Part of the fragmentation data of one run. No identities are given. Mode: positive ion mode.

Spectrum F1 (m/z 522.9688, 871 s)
505.347 7%
505.083 5%
504.336 9%
503.224 7%
480.232 4%
477.358 6%
465.386 10%
461.287 5%
459.269 4%
395.135 4%
361.310 5%
360.171 3%
299.335 32%
298.316 100%
296.259 6%
283.133 5%
272.294 3%
271.315 17%
270.286 79%
268.272 5%
255.088 3%
251.104 6%

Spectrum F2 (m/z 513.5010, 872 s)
511.350 48%
496.565 7%
496.295 11%
495.338 32%
494.390 23%
493.362 17%
479.367 100%
478.375 8%
477.327 13%
467.274 7%
466.215 13%
455.337 7%
436.387 9%
401.273 12%
378.289 11%
357.275 8%
339.207 22%
327.104 26%
321.262 21%
284.321 9%
283.204 7%
256.240 12%

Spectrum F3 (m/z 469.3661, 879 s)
452.331 39%
452.186 80%
451.396 48%
451.165 76%
450.325 54%
450.088 42%
449.329 55%
449.148 52%
423.286 100%
413.167 81%
410.122 44%
407.428 41%
371.294 39%
345.248 41%
339.128 45%
335.043 61%
328.179 54%
313.129 45%
283.027 46%
282.741 39%
257.072 67%
255.008 41%

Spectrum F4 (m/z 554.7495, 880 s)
552.547 36%
539.479 3%
538.498 6%
537.555 3%
536.426 11%
535.222 2%
519.304 3%
465.291 2%
427.347 3%
371.194 7%
327.153 6%
314.098 3%
313.131 17%
311.267 3%
301.331 6%
300.361 36%
299.342 59%
298.280 100%
282.243 3%
273.103 6%
271.107 5%
255.103 6%

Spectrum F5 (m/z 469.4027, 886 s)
467.277 47%
452.338 61%
451.250 62%
450.369 35%
433.229 20%
425.092 24%
422.268 21%
419.838 29%
413.136 53%
411.166 31%
393.196 26%
369.067 26%
337.186 31%
313.255 22%
313.016 19%
283.133 35%
265.194 23%
247.121 20%
239.131 31%
214.085 24%
211.023 18%
197.053 100%

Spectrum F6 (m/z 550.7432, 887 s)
535.323 35%
534.401 6%
533.584 5%
532.745 2%
531.461 5%
505.446 2%
486.361 2%
477.207 2%
449.708 3%
427.272 3%
413.360 2%
405.172 2%
384.377 3%
359.202 3%
354.241 3%
353.212 2%
300.230 4%
299.337 32%
298.325 100%
296.206 3%
225.085 2%

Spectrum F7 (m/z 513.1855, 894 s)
511.392 14%
496.338 35%
495.269 18%
494.433 22%
483.334 8%
439.275 12%
435.241 17%
418.393 10%
369.116 10%
368.397 12%
339.325 8%
328.961 12%
327.132 8%
327.028 26%
311.207 10%
298.196 11%
273.055 11%
256.143 26%
255.100 100%
243.116 11%
213.085 11%
177.084 8%

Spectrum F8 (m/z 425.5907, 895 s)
417.241 33%
409.210 22%
408.258 60%
407.335 100%
406.178 34%
405.359 77%
395.339 30%
389.464 43%
389.278 22%
381.303 29%
368.210 21%
367.221 45%
365.116 56%
322.213 29%
310.022 23%
301.147 28%
262.991 21%
239.063 52%
229.127 22%
194.116 27%
163.082 25%
155.803 25%

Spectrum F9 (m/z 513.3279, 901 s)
511.226 25%
497.346 16%
496.430 28%
495.361 22%
495.101 16%
494.263 42%
493.170 15%
479.273 18%
477.297 93%
476.104 42%
458.391 27%
455.266 15%
439.253 14%
328.136 14%
327.167 87%
283.287 25%
282.948 16%
265.208 14%
257.216 14%
256.149 62%
255.095 100%
197.037 18%

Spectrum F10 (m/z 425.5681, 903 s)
409.198 50%
408.247 80%
407.413 34%
407.213 100%
406.966 46%
406.242 36%
382.340 34%
380.381 27%
367.308 76%
365.192 28%
322.361 24%
315.179 84%
310.060 32%
291.044 28%
282.211 29%
281.150 32%
266.053 23%
249.098 21%
244.155 30%
228.022 36%
175.002 24%
163.176 23%

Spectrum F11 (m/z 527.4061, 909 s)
525.438 21%
511.209 7%
510.419 8%
510.203 8%
509.352 12%
509.062 11%
508.457 10%
491.326 21%
469.354 9%
455.393 7%
403.177 5%
384.398 6%
340.130 5%
328.080 5%
327.195 27%
283.186 6%
273.085 5%
271.145 6%
256.139 21%
255.110 100%
214.038 6%
197.065 15%

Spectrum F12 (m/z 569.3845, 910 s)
551.449 2%
513.151 6%
371.225 2%
314.139 16%
313.165 100%
312.266 8%
311.198 6%
271.133 15%
256.051 3%
255.124 25%
213.083 4%

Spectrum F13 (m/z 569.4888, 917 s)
560.859 23%
551.531 10%
551.254 23%
550.487 18%
535.297 53%
514.152 17%
513.158 79%
511.239 12%
497.370 28%
470.237 13%
469.195 19%
457.114 51%
413.178 14%
371.104 47%
314.151 15%
313.136 100%
312.320 88%
300.123 21%
271.265 10%
271.065 41%
257.090 12%
255.134 50%

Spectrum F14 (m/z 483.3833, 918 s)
481.378 16%
475.178 14%
467.228 24%
466.293 36%
466.089 17%
465.262 100%
464.799 13%
464.482 32%
456.378 14%
439.212 11%
438.223 14%
437.270 30%
410.254 20%
312.351 14%
297.215 17%
284.142 19%
283.197 77%
264.116 15%
256.307 18%
255.110 14%
247.226 17%
152.960 12%

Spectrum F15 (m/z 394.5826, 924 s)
324.276 9%
323.195 46%
322.349 6%
322.189 32%
308.176 2%
282.195 7%
252.104 2%
210.074 3%
135.087 9%
134.075 100%

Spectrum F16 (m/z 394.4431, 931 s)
375.178 4%
336.212 3%
335.215 17%
323.230 11%
322.204 5%
309.166 7%
305.133 3%
291.132 5%
283.165 4%
270.169 6%
269.141 36%
268.119 100%
267.156 26%
251.149 10%
249.061 3%
227.107 3%
225.102 4%
213.045 3%
212.104 3%
211.137 7%
199.093 6%
134.103 16%

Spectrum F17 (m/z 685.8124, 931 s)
666.548 26%
663.178 77%
641.272 70%
630.330 15%
628.362 7%
616.397 62%
607.272 48%
551.561 44%
525.209 40%
462.834 31%
429.991 100%
210.022 40%

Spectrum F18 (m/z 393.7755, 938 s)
375.291 10%
336.196 12%
335.215 10%
324.165 6%
323.198 26%
322.222 36%
309.127 8%
283.147 6%
282.147 6%
270.168 7%
269.144 36%
268.124 100%
267.108 22%
253.135 7%
251.069 5%
249.122 6%
241.177 6%
211.131 7%
199.075 8%
187.019 4%
135.117 9%
134.098 64%

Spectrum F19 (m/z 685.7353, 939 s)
683.432 24%
668.460 19%
667.449 25%
666.521 26%
651.422 31%
650.522 18%
649.209 47%
640.206 22%
613.264 56%
598.060 18%
550.144 20%
515.241 18%
513.555 17%
435.179 35%
433.246 17%
430.023 21%
429.211 100%
428.303 37%
413.084 19%
329.241 26%
312.991 24%
221.085 16%

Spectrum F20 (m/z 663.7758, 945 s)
609.079 3%
608.281 25%
607.303 100%
553.298 5%
552.248 39%
551.802 3%
551.263 82%
549.359 3%
497.216 4%
496.262 18%
495.252 22%
336.205 2%

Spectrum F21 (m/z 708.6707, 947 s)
664.498 3%
664.307 32%
663.906 4%
663.351 100%
639.462 2%
608.272 13%
607.286 32%
552.151 3%
551.198 3%

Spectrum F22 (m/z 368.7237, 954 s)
351.072 4%
350.088 3%
345.873 3%
329.085 3%
313.383 19%
312.314 83%
305.272 4%
296.147 3%
284.133 2%
256.210 4%
252.991 3%
244.116 5%
212.085 3%
200.255 5%
186.084 3%
166.147 4%
161.053 3%
130.903 2%
130.156 100%

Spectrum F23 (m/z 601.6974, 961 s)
585.870 5%
584.306 4%
583.302 4%
566.586 4%
565.367 3%
546.319 7%
545.467 5%
487.272 3%
460.333 8%
459.292 19%
445.495 4%
445.199 3%
431.116 4%
430.053 4%
417.299 4%
390.119 4%
370.397 3%
363.084 3%
351.805 8%
350.091 19%
349.122 100%
319.128 7%

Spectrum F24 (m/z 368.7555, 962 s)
356.865 11%
350.372 14%
350.118 40%
349.336 33%
334.209 13%
324.928 29%
324.300 12%
323.174 19%
312.163 19%
296.270 19%
295.036 23%
269.270 14%
268.034 13%
267.746 13%
267.038 16%
258.147 19%
241.147 13%
227.053 14%
199.978 29%
175.176 15%
131.166 25%
130.160 100%

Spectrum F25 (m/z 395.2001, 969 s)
378.175 17%
377.199 58%
375.300 31%
337.254 13%
335.200 21%
325.234 11%
323.252 27%
322.245 26%
312.197 13%
311.174 44%
282.264 16%
269.104 64%
268.112 40%
267.146 23%
251.092 17%
227.127 18%
226.252 12%
215.097 12%
214.206 14%
199.047 12%
135.122 18%
134.092 100%

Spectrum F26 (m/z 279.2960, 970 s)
264.189 6%
247.131 7%
209.017 7%
208.062 100%
207.165 7%
191.039 19%
181.031 13%
177.022 22%
176.098 8%
169.086 8%
167.128 8%
163.064 16%
159.097 8%
154.990 9%
153.032 7%
149.064 22%
145.115 9%
137.048 9%
135.108 16%
131.097 9%
121.084 25%
107.043 11%

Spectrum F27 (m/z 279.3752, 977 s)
263.092 9%
237.179 6%
209.098 20%
208.031 100%
205.097 14%
191.127 17%
181.058 5%
176.955 14%
173.099 8%
169.045 13%
166.995 11%
163.062 15%
159.039 8%
155.017 11%
150.961 10%
149.037 27%
147.032 7%
145.097 8%
135.053 29%
131.149 12%
121.049 23%
107.087 12%

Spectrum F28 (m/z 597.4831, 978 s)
581.233 3%
580.263 5%
579.403 10%
578.323 3%
575.304 2%
551.227 3%
543.460 2%
513.149 2%
458.338 2%
371.186 2%
348.377 5%
342.259 2%
341.328 3%
340.278 5%
315.125 3%
314.125 11%
313.123 100%
272.043 3%
271.072 17%
255.095 25%
213.061 3%

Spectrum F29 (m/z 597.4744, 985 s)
580.325 16%
579.368 20%
578.651 13%
578.394 9%
554.373 11%
551.234 8%
525.334 10%
510.175 12%
497.126 8%
470.147 8%
371.210 10%
348.237 9%
347.239 14%
341.387 26%
340.241 15%
318.178 9%
314.131 11%
313.157 100%
271.085 24%
256.138 11%
255.107 25%
253.093 11%

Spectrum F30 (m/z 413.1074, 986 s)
408.931 45%
396.294 42%
395.424 52%
395.206 98%
393.244 100%
391.256 43%
383.388 55%
369.053 45%
368.103 87%
360.147 47%
355.303 46%
343.175 47%
336.024 46%
300.893 46%
299.197 90%
291.186 73%
288.225 42%
283.167 68%
269.227 74%
233.151 47%
231.050 70%
161.063 56%

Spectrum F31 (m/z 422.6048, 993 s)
405.241 8%
404.222 6%
380.352 5%
377.193 9%
373.407 4%
350.193 11%
338.233 9%
337.273 52%
336.245 100%
323.176 6%
322.181 11%
297.269 3%
296.169 15%
294.046 5%
274.194 6%
239.066 4%
195.085 18%
176.132 5%
170.091 6%
148.075 13%
135.088 7%
134.085 69%

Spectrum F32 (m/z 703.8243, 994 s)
685.332 7%
684.169 6%
682.831 5%
645.423 5%
636.459 9%
631.305 5%
622.522 4%
577.258 11%
570.310 41%
569.297 100%
528.991 5%
521.303 6%
477.268 11%
469.039 5%
449.203 6%
420.076 14%
419.147 41%
416.962 5%
350.115 28%
285.075 6%
263.161 6%
239.959 7%

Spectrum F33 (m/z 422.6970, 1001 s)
378.303 2%
364.277 2%
351.218 6%
350.263 10%
338.224 12%
337.211 39%
336.231 100%
323.153 4%
322.213 12%
297.189 4%
296.184 10%
195.064 5%
148.970 2%
148.085 18%
134.079 36%

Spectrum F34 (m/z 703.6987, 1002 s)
685.310 13%
673.569 14%
666.147 13%
649.931 13%
643.397 11%
638.411 16%
633.398 13%
619.306 12%
578.244 29%
577.192 100%
569.432 13%
537.209 19%
518.834 12%
480.241 12%
477.132 12%
408.029 12%
350.128 76%
339.187 12%
313.255 19%
285.178 16%
270.053 12%
232.041 28%

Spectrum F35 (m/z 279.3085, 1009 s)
259.252 6%
219.077 9%
209.017 10%
208.039 100%
204.998 14%
191.050 17%
181.093 14%
177.090 27%
173.087 12%
167.029 10%
163.056 11%
159.075 6%
149.076 32%
145.079 11%
135.119 21%
133.046 6%
122.114 6%
121.107 22%
119.096 8%
111.105 8%
109.079 6%
105.093 7%

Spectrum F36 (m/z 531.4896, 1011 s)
515.499 27%
515.149 20%
514.299 24%
513.330 27%
512.455 31%
502.272 20%
499.897 14%
487.286 24%
486.217 29%
485.142 18%
484.357 24%
479.449 16%
476.366 15%
443.227 15%
418.291 17%
413.195 15%
400.274 17%
349.081 100%
260.023 14%
251.199 24%
194.955 21%
165.147 15%

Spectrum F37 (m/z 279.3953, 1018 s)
209.232 7%
208.996 34%
208.050 100%
201.176 7%
195.089 8%
191.116 25%
180.989 21%
180.043 9%
177.029 19%
173.062 14%
169.128 9%
164.991 11%
163.003 12%
159.082 16%
149.083 27%
145.119 9%
137.073 14%
135.131 20%
131.101 10%
121.067 22%
109.140 15%
105.064 13%

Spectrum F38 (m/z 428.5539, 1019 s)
411.221 29%
410.350 25%
409.360 19%
409.151 11%
383.167 12%
382.076 11%
343.229 9%
328.198 25%
327.176 77%
326.691 8%
301.182 16%
297.232 7%
271.198 8%
261.031 19%
259.196 7%
244.229 12%
227.034 7%
215.163 11%
164.105 15%
148.138 13%
147.075 100%
121.127 8%

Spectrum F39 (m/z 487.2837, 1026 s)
471.241 30%
470.289 33%
469.278 56%
468.275 39%
467.273 52%
448.960 29%
447.487 28%
441.324 48%
440.240 28%
435.351 37%
339.261 46%
316.057 50%
315.058 26%
305.975 29%
305.104 100%
259.242 31%
233.100 24%
205.115 62%
201.101 46%
189.101 29%
176.991 31%
145.165 26%

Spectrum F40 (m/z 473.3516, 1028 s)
471.304 43%
457.248 43%
456.390 87%
455.358 71%
432.329 41%
429.267 42%
425.254 40%
423.275 60%
417.186 99%
361.131 67%
345.215 41%
344.157 55%
339.259 45%
330.144 100%
329.715 52%
329.136 60%
316.208 43%
305.074 98%
275.137 42%
174.999 42%
163.066 49%
161.146 45%

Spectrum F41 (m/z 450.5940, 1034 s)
433.318 6%
401.411 11%
399.383 15%
395.137 7%
394.297 10%
379.262 22%
378.307 29%
368.257 6%
364.324 8%
338.272 11%
323.215 23%
322.152 100%
307.175 10%
306.161 45%
236.084 8%
235.125 15%
220.080 6%
210.118 19%
193.984 15%
191.080 22%
190.123 82%
134.113 48%

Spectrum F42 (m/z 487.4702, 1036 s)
471.204 35%
470.368 31%
469.321 68%
468.246 16%
447.022 21%
446.164 20%
444.819 25%
444.327 20%
444.130 15%
443.323 16%
413.174 21%
371.286 17%
357.237 15%
343.147 17%
318.980 13%
305.068 100%
273.270 15%
259.040 17%
250.178 17%
224.053 15%
203.010 23%
189.038 17%

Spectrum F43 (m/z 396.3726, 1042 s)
394.180 13%
378.213 12%
377.261 19%
375.247 6%
361.367 5%
341.366 33%
340.340 100%
323.223 12%
322.131 7%
312.195 6%
311.205 21%
284.222 14%
269.224 11%
251.160 5%
227.053 4%
214.115 4%
200.151 5%
148.944 4%
134.084 16%
131.123 6%
130.150 81%
123.106 5%

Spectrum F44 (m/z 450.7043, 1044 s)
435.128 29%
433.327 33%
432.426 86%
430.182 33%
419.414 31%
405.273 68%
401.448 43%
399.268 50%
391.383 32%
368.326 38%
338.136 27%
337.117 57%
325.260 41%
324.174 29%
322.203 42%
296.190 33%
291.211 32%
275.243 39%
239.093 100%
190.111 89%
175.021 46%
134.103 58%

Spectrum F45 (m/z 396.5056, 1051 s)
393.678 15%
382.210 13%
379.282 23%
378.202 45%
377.292 100%
373.308 16%
372.093 14%
353.291 14%
349.271 37%
340.294 88%
325.229 38%
324.220 25%
312.186 26%
311.247 82%
293.206 14%
271.086 20%
269.172 18%
252.221 16%
251.140 43%
187.106 26%
183.022 15%
134.112 24%

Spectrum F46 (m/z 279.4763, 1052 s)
247.109 17%
219.147 11%
209.042 29%
208.067 100%
205.042 11%
201.068 8%
191.068 12%
181.078 14%
177.022 26%
173.087 19%
166.996 14%
159.059 13%
152.973 8%
151.050 8%
149.089 27%
135.106 25%
131.060 9%
126.036 8%
122.089 8%
121.110 46%
107.115 14%
105.036 7%

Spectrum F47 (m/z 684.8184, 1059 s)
430.989 14%
429.958 35%
428.982 100%
393.448 3%
375.120 2%
374.327 3%
361.421 2%
360.985 3%
359.927 4%
358.939 5%
357.009 3%
356.007 4%
355.037 20%
324.900 2%
268.926 6%

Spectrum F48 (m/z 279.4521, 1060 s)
276.275 11%
262.129 11%
247.159 9%
233.082 11%
219.142 16%
209.105 48%
208.072 100%
204.927 9%
191.041 24%
182.073 11%
181.025 12%
177.022 50%
166.982 17%
164.997 11%
163.074 16%
158.979 10%
152.994 13%
149.094 27%
135.094 31%
131.023 14%
121.053 39%
107.096 19%

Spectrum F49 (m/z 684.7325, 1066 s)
430.971 15%
430.037 24%
429.003 100%
393.683 3%
374.702 2%
362.840 2%
361.229 2%
358.868 5%
356.937 3%
356.020 6%
355.014 21%
324.899 3%
284.959 5%
268.918 6%

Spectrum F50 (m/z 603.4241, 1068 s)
599.693 22%
595.937 23%
587.227 27%
586.450 52%
585.492 44%
584.511 45%
557.303 27%
546.426 26%
535.397 31%
517.979 25%
502.268 21%
473.180 29%
418.366 22%
353.156 22%
343.743 20%
339.218 28%
321.205 40%
266.272 20%
265.212 100%
264.228 20%
247.167 33%
245.273 21%

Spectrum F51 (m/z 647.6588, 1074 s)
629.607 4%
593.280 5%
592.240 21%
591.303 47%
536.281 6%
535.232 7%
479.245 3%
443.206 4%
442.278 30%
441.236 100%
403.197 3%
386.173 11%
385.196 45%
348.115 3%
347.091 15%
330.096 4%
329.125 12%
292.113 4%
291.055 12%
273.071 4%
234.987 11%
216.970 3%

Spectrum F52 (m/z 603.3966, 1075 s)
594.085 16%
587.533 19%
586.473 18%
585.484 13%
585.312 15%
583.834 18%
580.826 17%
545.490 20%
545.302 25%
529.424 40%
528.558 19%
527.454 36%
509.375 14%
433.253 18%
425.247 15%
339.209 27%
319.147 19%
265.222 100%
263.143 15%
247.224 27%
201.022 14%
176.981 19%

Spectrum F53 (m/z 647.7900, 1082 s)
611.810 3%
604.941 4%
593.291 5%
592.294 38%
591.310 52%
571.696 6%
535.247 8%
442.225 32%
441.271 100%
440.767 6%
423.119 11%
403.186 5%
386.125 10%
385.167 45%
348.094 5%
347.137 26%
335.086 6%
330.236 4%
329.112 22%
291.092 12%
273.044 4%
235.025 11%

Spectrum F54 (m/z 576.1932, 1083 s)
568.898 24%
568.388 33%
562.372 33%
560.739 24%
559.273 36%
558.929 36%
556.407 27%
555.847 29%
553.250 29%
551.923 31%
551.210 26%
549.654 45%
533.661 25%
515.116 25%
501.343 29%
394.122 40%
319.150 48%
313.139 100%
266.239 24%
265.218 78%
263.168 70%
245.059 40%

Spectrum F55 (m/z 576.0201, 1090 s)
568.027 29%
559.171 24%
558.620 24%
557.536 33%
556.504 26%
553.500 32%
553.016 32%
552.606 36%
517.325 25%
516.865 21%
501.450 25%
500.397 29%
443.024 21%
355.007 23%
319.315 38%
314.189 21%
313.228 100%
297.224 23%
265.220 34%
263.107 31%
246.241 24%
221.990 21%

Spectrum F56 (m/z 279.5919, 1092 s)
276.894 11%
263.231 15%
261.146 13%
245.280 17%
208.962 17%
208.037 52%
204.963 16%
191.068 23%
182.081 11%
181.092 11%
180.011 100%
173.067 13%
169.056 14%
167.011 30%
154.087 20%
153.033 21%
149.005 22%
135.109 13%
123.078 11%
121.043 19%
109.130 11%
107.036 15%

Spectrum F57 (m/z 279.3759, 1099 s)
276.753 20%
276.151 25%
274.920 16%
260.871 19%
230.130 16%
217.011 22%
208.054 99%
205.030 20%
202.040 19%
181.068 16%
180.002 100%
177.189 39%
172.982 26%
168.023 15%
167.006 24%
155.021 15%
153.011 45%
149.024 66%
121.051 20%
119.965 17%
109.086 18%
105.096 19%

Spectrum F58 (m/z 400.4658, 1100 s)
398.105 5%
395.968 10%
394.292 6%
384.798 6%
380.011 16%
378.720 6%
376.748 15%
361.913 6%
359.116 5%
353.925 5%
329.210 5%
318.093 8%
311.090 10%
300.046 21%
289.116 10%
256.198 13%
164.063 9%
148.085 5%
147.011 100%
120.984 7%
117.039 7%
115.056 6%

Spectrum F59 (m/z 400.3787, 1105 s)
398.255 30%
396.734 35%
395.214 19%
385.903 19%
385.398 14%
381.993 14%
379.265 15%
353.023 16%
345.657 13%
336.117 25%
310.033 30%
300.040 36%
296.015 22%
240.021 22%
201.073 21%
183.928 12%
164.057 40%
147.995 25%
147.192 20%
147.045 100%
128.048 11%
121.159 38%

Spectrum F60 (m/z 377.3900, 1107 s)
358.058 9%
355.690 8%
332.832 24%
321.907 11%
320.891 16%
297.212 10%
295.003 9%
293.225 31%
278.908 62%
268.908 14%
256.968 10%
254.273 16%
253.167 18%
252.065 24%
251.130 100%
249.307 10%
197.097 15%
195.061 14%
183.125 9%
171.033 8%
159.113 27%
157.062 18%

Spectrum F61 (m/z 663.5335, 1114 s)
655.522 4%
648.267 5%
647.330 8%
643.844 8%
634.264 5%
625.327 5%
620.474 5%
608.289 39%
607.294 100%
585.866 5%
583.636 5%
569.858 6%
554.903 4%
552.223 51%
551.514 5%
551.236 81%
550.659 5%
549.264 17%
497.259 5%
496.169 17%
495.171 22%
336.118 5%

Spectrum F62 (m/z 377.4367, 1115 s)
361.128 11%
332.891 17%
332.193 13%
330.153 15%
323.657 10%
322.143 13%
320.851 31%
304.881 16%
294.343 10%
293.187 32%
278.910 62%
268.967 19%
256.983 11%
253.147 26%
252.164 12%
251.121 100%
197.094 16%
195.104 25%
183.193 9%
171.015 19%
159.057 26%
157.045 20%

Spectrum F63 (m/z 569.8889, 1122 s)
552.709 12%
548.730 3%
545.182 3%
544.816 6%
540.620 3%
529.022 3%
524.041 5%
523.704 6%
511.024 5%
509.539 4%
474.533 4%
472.139 10%
471.044 10%
470.229 8%
469.929 4%
469.163 4%
458.200 4%
413.149 5%
407.152 7%
378.864 10%
362.859 14%
361.823 100%

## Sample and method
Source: Fungi
MS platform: amaZon X
Preparation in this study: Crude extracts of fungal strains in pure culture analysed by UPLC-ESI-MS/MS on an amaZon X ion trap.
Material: crude extract of pure fungal culture
Method: UPLC-ESI-MS/MS, amaZon X
Setting: root endosphere isolate
Dataset: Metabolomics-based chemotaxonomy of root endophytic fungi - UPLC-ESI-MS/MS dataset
